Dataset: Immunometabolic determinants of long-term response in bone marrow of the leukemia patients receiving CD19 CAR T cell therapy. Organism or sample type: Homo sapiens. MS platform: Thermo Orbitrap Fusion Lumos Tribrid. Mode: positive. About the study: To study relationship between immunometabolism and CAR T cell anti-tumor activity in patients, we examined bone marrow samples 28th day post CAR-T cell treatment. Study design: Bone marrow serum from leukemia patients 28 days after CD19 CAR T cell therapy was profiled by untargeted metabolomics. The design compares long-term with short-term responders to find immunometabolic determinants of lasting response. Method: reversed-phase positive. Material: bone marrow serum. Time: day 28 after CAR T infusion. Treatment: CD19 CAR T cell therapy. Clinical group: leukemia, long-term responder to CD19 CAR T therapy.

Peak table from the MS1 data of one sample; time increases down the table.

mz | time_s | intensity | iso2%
975.0535 | 471 | 2.8e6 | -
1267.7833 | 472 | 5.3e6 | -
1093.5559 | 472 | 4.8e6 | -
1267.3567 | 472 | 4.7e6 | -
971.9420 | 472 | 3.6e6 | -
869.1432 | 473 | 4.9e6 | -
1282.3589 | 473 | 4.7e6 | -
998.1731 | 473 | 3.9e6 | -
1103.8125 | 473 | 3.8e6 | -
1282.7899 | 473 | 3.7e6 | -
1093.1779 | 473 | 3.4e6 | -
1105.5666 | 473 | 2.5e6 | -
882.3521 | 473 | 4.5e6 | -
1106.9360 | 473 | 4.4e6 | -
1282.9352 | 473 | 4.2e6 | -
122.4649 | 473 | 4.0e6 | -
1103.9378 | 473 | 3.9e6 | -
1109.9395 | 473 | 3.6e6 | -
1085.5540 | 473 | 3.5e6 | -
122.4510 | 473 | 3.5e6 | -
984.5022 | 473 | 3.5e6 | -
1448.0693 | 473 | 3.2e6 | -
878.4593 | 473 | 3.0e6 | -
966.1629 | 474 | 5.4e6 | -
1073.4237 | 474 | 4.9e6 | -
1093.0548 | 474 | 4.9e6 | -
1100.4348 | 474 | 4.3e6 | -
1240.6309 | 474 | 3.7e6 | -
1106.1839 | 474 | 3.4e6 | -
984.7260 | 474 | 3.3e6 | -
1073.2965 | 474 | 5.3e6 | -
1118.3170 | 474 | 4.7e6 | -
1118.1920 | 474 | 4.4e6 | -
1286.5091 | 474 | 3.1e6 | -
1118.4413 | 475 | 5.2e6 | -
1099.4367 | 476 | 1.8e6 | -
271.1724 | 476 | 1.1e6 | -
1091.6989 | 476 | 3.1e6 | -
1082.9381 | 477 | 4.5e6 | -
1091.8446 | 477 | 4.4e6 | -
1082.8116 | 477 | 4.3e6 | -
1091.5604 | 477 | 2.5e6 | -
1082.6860 | 477 | 2.0e6 | -
190.9931 | 477 | 1.5e6 | -
1082.5631 | 477 | 1.4e6 | -
1083.4379 | 477 | 1.2e6 | -
1092.2750 | 478 | 4.0e6 | -
1083.0618 | 478 | 3.7e6 | -
1097.1812 | 478 | 3.4e6 | -
1097.3074 | 478 | 2.7e6 | -
1237.6391 | 478 | 2.3e6 | -
1083.5642 | 478 | 1.7e6 | -
1237.9276 | 478 | 1.7e6 | -
1097.6828 | 478 | 1.5e6 | -
1253.4906 | 478 | 1.2e6 | -
1066.6784 | 478 | 9.3e5 | -
1253.7769 | 478 | 5.3e6 | -
1253.9207 | 478 | 5.1e6 | -
1253.6341 | 478 | 3.8e6 | -
1254.2068 | 478 | 3.6e6 | -
1097.5551 | 478 | 3.0e6 | -
1097.4319 | 478 | 2.3e6 | -
1237.7855 | 478 | 2.1e6 | -
1235.6306 | 479 | 1.4e6 | -
145.0352 | 479 | 6.9e5 | -
299.1393 | 480 | 2.9e6 | -
125.9862 | 480 | 9.0e5 | -
264.1595 | 481 | 3.2e6 | -
255.1775 | 481 | 1.9e6 | -
186.9563 | 481 | 1.4e6 | -
139.9878 | 481 | 1.3e6 | -
123.0804 | 481 | 1.2e6 | -
139.9822 | 481 | 1.2e6 | -
162.9981 | 482 | 1.3e6 | -
1088.1857 | 482 | 3.1e6 | -
967.6659 | 483 | 3.7e6 | -
1079.5606 | 483 | 5.3e6 | -
1162.1950 | 483 | 5.2e6 | -
1032.8846 | 483 | 4.8e6 | -
1084.3727 | 483 | 4.6e6 | -
915.5242 | 483 | 4.4e6 | -
1170.4012 | 483 | 3.8e6 | -
1089.8103 | 483 | 3.8e6 | -
959.4391 | 483 | 3.7e6 | -
1088.3743 | 483 | 3.4e6 | -
1097.1863 | 483 | 3.3e6 | -
908.8889 | 483 | 3.3e6 | -
1162.3963 | 483 | 3.0e6 | -
1075.8715 | 483 | 2.5e6 | -
1097.3759 | 484 | 5.3e6 | -
1160.1322 | 484 | 4.8e6 | -
1156.7336 | 484 | 4.5e6 | -
1253.7859 | 484 | 4.5e6 | -
1449.6624 | 484 | 4.4e6 | -
1086.3090 | 484 | 4.4e6 | -
1097.2454 | 484 | 3.7e6 | -
1081.6758 | 484 | 3.6e6 | -
915.7872 | 484 | 3.5e6 | -
1338.3044 | 484 | 3.5e6 | -
1244.6412 | 484 | 3.2e6 | -
1243.6400 | 484 | 2.4e6 | -
1448.8234 | 484 | 5.3e6 | -
1233.6327 | 484 | 4.6e6 | -
966.8328 | 484 | 4.0e6 | -
1089.1833 | 484 | 3.8e6 | -
1327.8347 | 484 | 3.6e6 | -
1084.3053 | 484 | 3.3e6 | -
1088.8101 | 484 | 3.1e6 | -
966.9442 | 484 | 2.4e6 | -
1079.8138 | 484 | 2.1e6 | -
966.2196 | 485 | 5.3e6 | -
1162.4637 | 485 | 4.8e6 | -
1233.7079 | 485 | 4.7e6 | -
1327.7568 | 485 | 4.4e6 | -
959.2174 | 485 | 4.2e6 | -
959.2728 | 485 | 3.4e6 | -
1079.6828 | 485 | 3.2e6 | -
1241.9227 | 485 | 4.5e6 | -
1438.4865 | 485 | 4.5e6 | -
1016.0558 | 485 | 4.2e6 | -
1086.8085 | 485 | 4.2e6 | -
1233.5662 | 485 | 3.9e6 | -
1079.6199 | 485 | 3.8e6 | -
1024.5311 | 485 | 3.7e6 | -
915.9465 | 485 | 3.6e6 | -
1328.3019 | 485 | 2.7e6 | -
1161.1944 | 485 | 2.6e6 | -
966.2750 | 486 | 5.0e6 | -
1161.9956 | 486 | 4.6e6 | -
1338.2283 | 486 | 3.4e6 | -
1438.8231 | 486 | 2.8e6 | -
1097.4367 | 486 | 1.8e6 | -
1449.7446 | 487 | 3.7e6 | -
1162.3324 | 487 | 3.4e6 | -
1081.3667 | 488 | 1.4e6 | -
1170.4660 | 489 | 1.6e6 | -
139.0753 | 489 | 3.9e6 | -
1015.5829 | 489 | 2.4e6 | -
162.9981 | 489 | 1.4e6 | -
1245.1419 | 489 | 1.2e6 | -
1243.8553 | 490 | 1.3e6 | -
1233.6369 | 490 | 1.0e6 | -
1089.0619 | 491 | 8.0e5 | -
334.1862 | 491 | 1.0e6 | -
244.1909 | 492 | 3.5e6 | -
266.1728 | 492 | 2.1e6 | -
1015.9349 | 492 | 6.5e5 | -
128.9507 | 493 | 1.2e6 | -
959.5518 | 494 | 1.1e6 | -
966.7741 | 494 | 7.3e5 | -
144.9822 | 494 | 6.2e5 | -
1079.0568 | 494 | 1.7e6 | -
315.1342 | 495 | 4.7e6 | -
966.4445 | 495 | 1.4e6 | -
1328.1447 | 495 | 5.9e5 | -
214.2529 | 497 | 1.3e6 | -
1078.9959 | 497 | 9.3e5 | -
662.4688 | 497 | 7.2e5 | -
214.1801 | 497 | 1.6e6 | -
1438.5704 | 497 | 9.8e5 | -
286.9585 | 498 | 1.4e6 | -
327.1416 | 498 | 7.2e5 | -
145.0352 | 498 | 6.8e5 | -
195.1380 | 498 | 6.1e5 | -
1142.5927 | 498 | 8.8e5 | -
583.2550 | 499 | 1.5e6 | -
1102.0592 | 499 | 7.3e5 | -
1438.4821 | 500 | 1.0e6 | -
230.2481 | 501 | 3.0e6 | -
1023.5263 | 501 | 1.4e6 | -
113.9636 | 501 | 1.4e6 | -
167.0128 | 501 | 6.9e5 | -
181.0860 | 502 | 2.1e6 | -
966.3872 | 502 | 8.2e5 | -
290.2692 | 503 | 2.6e6 | -
1087.4964 | 503 | 7.3e5 | -
1449.1592 | 503 | 5.7e5 | -
616.1764 | 504 | 2.3e6 | -
646.4155 | 504 | 8.7e5 | -
302.1965 | 504 | 8.3e5 | -
315.1341 | 505 | 5.4e6 | -
1151.2602 | 505 | 1.1e6 | -
302.2151 | 505 | 2.6e6 | -
261.1098 | 505 | 9.7e5 | -
297.1860 | 505 | 7.4e5 | -
186.9563 | 506 | 1.4e6 | -
195.1227 | 507 | 1.5e6 | -
235.1807 | 507 | 1.4e6 | -
293.1731 | 509 | 6.0e5 | -
258.1964 | 509 | 5.9e5 | -
601.2653 | 510 | 2.3e6 | -
456.1300 | 510 | 1.9e6 | -
102.0338 | 510 | 6.7e5 | -
479.3372 | 510 | 6.4e5 | -
299.1392 | 510 | 6.2e5 | -
1449.2414 | 510 | 6.2e5 | -
178.2889 | 511 | 1.5e6 | -
1242.4954 | 511 | 1.1e6 | -
1233.2023 | 511 | 9.3e5 | -
605.2369 | 511 | 1.6e6 | -
356.2795 | 512 | 2.5e6 | -
498.3457 | 512 | 1.2e6 | -
257.1931 | 512 | 3.2e6 | -
544.3374 | 512 | 1.3e6 | -
169.9773 | 512 | 1.0e6 | -
125.9862 | 512 | 9.9e5 | -
295.1702 | 514 | 1.1e6 | -
388.3056 | 514 | 9.8e5 | -
256.1807 | 515 | 8.3e5 | -
278.1386 | 515 | 9.3e5 | -
472.1247 | 516 | 5.4e6 | -
224.0631 | 516 | 1.9e6 | -
408.1631 | 516 | 1.4e6 | -
518.3216 | 516 | 1.3e6 | -
211.1692 | 519 | 1.1e6 | -
193.1587 | 519 | 7.5e5 | -
250.1778 | 519 | 2.9e6 | -
591.3141 | 520 | 1.8e6 | -
569.3318 | 520 | 1.5e6 | -
279.0933 | 520 | 1.5e6 | -
533.3108 | 520 | 1.5e6 | -
534.3156 | 520 | 8.6e5 | -
175.1482 | 520 | 6.9e5 | -
387.2530 | 521 | 1.5e6 | -
531.1031 | 521 | 1.0e6 | -
269.2112 | 521 | 7.9e5 | -
124.0869 | 521 | 6.1e5 | -
394.2951 | 523 | 2.5e6 | -
318.1912 | 523 | 1.3e6 | -
442.3374 | 523 | 8.4e5 | -
398.3113 | 523 | 6.2e5 | -
486.3637 | 523 | 7.0e5 | -
223.0639 | 524 | 2.7e6 | -
255.1592 | 524 | 2.5e6 | -
373.2736 | 524 | 2.3e6 | -
302.3056 | 524 | 1.9e6 | -
239.1827 | 524 | 1.0e6 | -
330.2462 | 524 | 9.9e5 | -
355.2632 | 525 | 4.0e6 | -
426.3214 | 525 | 1.2e6 | -
178.2881 | 525 | 1.1e6 | -
225.1487 | 526 | 7.1e5 | -
649.2501 | 527 | 6.7e5 | -
165.0699 | 527 | 9.7e5 | -
343.2955 | 528 | 6.3e5 | -
625.4315 | 528 | 6.2e5 | -
472.3031 | 530 | 3.7e6 | -
339.2682 | 530 | 2.2e6 | -
506.2409 | 530 | 2.1e6 | -
467.3478 | 530 | 1.7e6 | -
507.2401 | 530 | 1.3e6 | -
508.2383 | 530 | 9.3e5 | -
396.3107 | 531 | 3.4e6 | -
172.1696 | 531 | 1.7e6 | -
520.3395 | 531 | 6.6e5 | -
480.2126 | 531 | 2.8e6 | -
445.1774 | 531 | 2.4e6 | -
467.1590 | 531 | 1.0e6 | -
462.3321 | 531 | 7.8e5 | -
457.1140 | 533 | 1.2e6 | -
632.4580 | 533 | 5.7e5 | -
352.2247 | 534 | 1.0e6 | -
226.1229 | 535 | 1.9e6 | -
149.0233 | 536 | 1.5e6 | -
588.4317 | 536 | 8.4e5 | -
177.0547 | 536 | 8.0e5 | -
544.4055 | 538 | 9.9e5 | -
209.1536 | 538 | 4.2e6 | -
597.2707 | 538 | 7.7e5 | -
500.3792 | 539 | 1.3e6 | -
100.5099 | 540 | 4.0e6 | -
456.3531 | 541 | 9.4e5 | -
209.1172 | 542 | 3.2e6 | -
251.1277 | 542 | 2.8e6 | -
178.2886 | 542 | 1.0e6 | -
126.1364 | 542 | 9.6e5 | -
449.3486 | 542 | 6.5e5 | -
255.1954 | 542 | 9.6e5 | -
463.2326 | 543 | 2.8e6 | -
311.1855 | 543 | 2.7e6 | -
460.2036 | 543 | 2.6e6 | -
526.2644 | 543 | 1.4e6 | -
237.1851 | 543 | 1.4e6 | -
415.2116 | 543 | 7.8e5 | -
412.3269 | 543 | 7.1e5 | -
299.1834 | 543 | 6.5e5 | -
362.2174 | 543 | 2.2e6 | -
331.0022 | 543 | 2.0e6 | -
251.0002 | 543 | 9.8e5 | -
367.1727 | 543 | 6.9e5 | -
252.9972 | 543 | 6.7e5 | -
338.2538 | 544 | 2.3e6 | -
442.3526 | 544 | 5.7e5 | -
171.1380 | 544 | 3.4e6 | -
343.2092 | 544 | 2.4e6 | -
321.2272 | 544 | 2.0e6 | -
382.2799 | 545 | 2.8e6 | -
172.1696 | 545 | 2.0e6 | -
378.2404 | 545 | 2.5e6 | -
480.2129 | 545 | 1.2e6 | -
387.2357 | 545 | 1.0e6 | -
262.2530 | 545 | 8.6e5 | -
778.5516 | 545 | 6.6e5 | -
454.1145 | 546 | 5.4e6 | -
112.0179 | 546 | 4.0e6 | -
330.3368 | 547 | 1.3e6 | -
734.5258 | 547 | 1.2e6 | -
690.4996 | 547 | 1.3e6 | -
194.1176 | 549 | 3.8e6 | -
480.3448 | 549 | 2.7e6 | -
448.3422 | 549 | 1.0e6 | -
178.2883 | 549 | 7.6e5 | -
112.0179 | 549 | 4.8e6 | -
537.3795 | 549 | 6.0e5 | -
646.4735 | 550 | 1.7e6 | -
427.1668 | 550 | 7.5e5 | -
285.0944 | 550 | 2.1e6 | -
481.3481 | 550 | 8.7e5 | -
429.1826 | 550 | 8.5e5 | -
515.3661 | 550 | 8.5e5 | -
378.2121 | 551 | 2.9e6 | -
245.0381 | 551 | 8.8e5 | -
406.2437 | 551 | 8.2e5 | -
602.4475 | 552 | 2.1e6 | -
493.3534 | 552 | 1.1e6 | -
471.3401 | 552 | 1.0e6 | -
559.4244 | 552 | 6.2e5 | -
540.3660 | 553 | 1.9e6 | -
558.4209 | 554 | 2.5e6 | -
453.1676 | 554 | 1.7e6 | -
281.1382 | 554 | 1.5e6 | -
471.8417 | 554 | 6.1e5 | -
119.0855 | 554 | 3.7e6 | -
250.1187 | 554 | 2.0e6 | -
135.0804 | 554 | 1.4e6 | -
548.3711 | 554 | 1.4e6 | -
449.3270 | 554 | 1.2e6 | -
632.4386 | 555 | 6.0e5 | -
209.1900 | 556 | 7.4e5 | -
514.3948 | 556 | 2.0e6 | -
335.2196 | 557 | 7.7e5 | -
313.2375 | 557 | 7.5e5 | -
588.4126 | 557 | 1.2e6 | -
836.5934 | 557 | 8.2e5 | -
427.3141 | 557 | 7.9e5 | -
610.4268 | 557 | 7.0e5 | -
566.4002 | 558 | 1.3e6 | -
383.1676 | 558 | 6.7e5 | -
792.5676 | 558 | 2.0e6 | -
117.9595 | 558 | 1.1e6 | -
284.3312 | 558 | 8.0e5 | -
123.0804 | 559 | 2.5e6 | -
544.3869 | 559 | 2.0e6 | -
242.2016 | 559 | 5.7e5 | -
140.9857 | 560 | 3.7e6 | -
470.3686 | 560 | 1.6e6 | -
172.1696 | 560 | 7.8e5 | -
209.1536 | 560 | 6.8e5 | -
115.9640 | 561 | 2.8e6 | -
522.3747 | 561 | 1.5e6 | -
748.5412 | 561 | 2.7e6 | -
109.5291 | 561 | 2.6e6 | -
123.0804 | 561 | 2.4e6 | -
427.1671 | 561 | 1.9e6 | -
544.8890 | 561 | 1.3e6 | -
683.9752 | 561 | 1.3e6 | -
705.4859 | 561 | 1.3e6 | -
566.9022 | 561 | 1.2e6 | -
227.2008 | 561 | 1.1e6 | -
101.0116 | 561 | 6.3e5 | -
445.1767 | 561 | 5.8e5 | -
178.2862 | 562 | 4.2e6 | -
178.2907 | 562 | 3.9e6 | -
536.0645 | 562 | 3.8e6 | -
535.0657 | 562 | 3.2e6 | -
704.5153 | 562 | 2.4e6 | -
420.1089 | 562 | 2.0e6 | -
109.5315 | 562 | 1.8e6 | -
387.0972 | 562 | 1.7e6 | -
213.0477 | 562 | 1.5e6 | -
494.0390 | 562 | 1.4e6 | -
351.0762 | 562 | 1.1e6 | -
200.0402 | 562 | 1.0e6 | -
268.0364 | 562 | 8.0e5 | -
355.0701 | 562 | 7.6e5 | -
109.7800 | 562 | 6.6e5 | -
112.5195 | 562 | 6.6e5 | -
312.1598 | 562 | 7.5e5 | -
500.3611 | 563 | 2.3e6 | -
661.4928 | 563 | 1.2e6 | -
401.0767 | 564 | 4.7e6 | -
123.0804 | 564 | 2.6e6 | -
491.2445 | 564 | 2.2e6 | 9
490.2462 | 564 | 1.5e6 | -
375.2893 | 564 | 1.2e6 | -
683.4736 | 564 | 8.0e5 | -
339.2684 | 564 | 7.7e5 | -
660.4892 | 565 | 3.7e6 | -
478.3480 | 565 | 2.4e6 | -
639.4477 | 565 | 1.8e6 | -
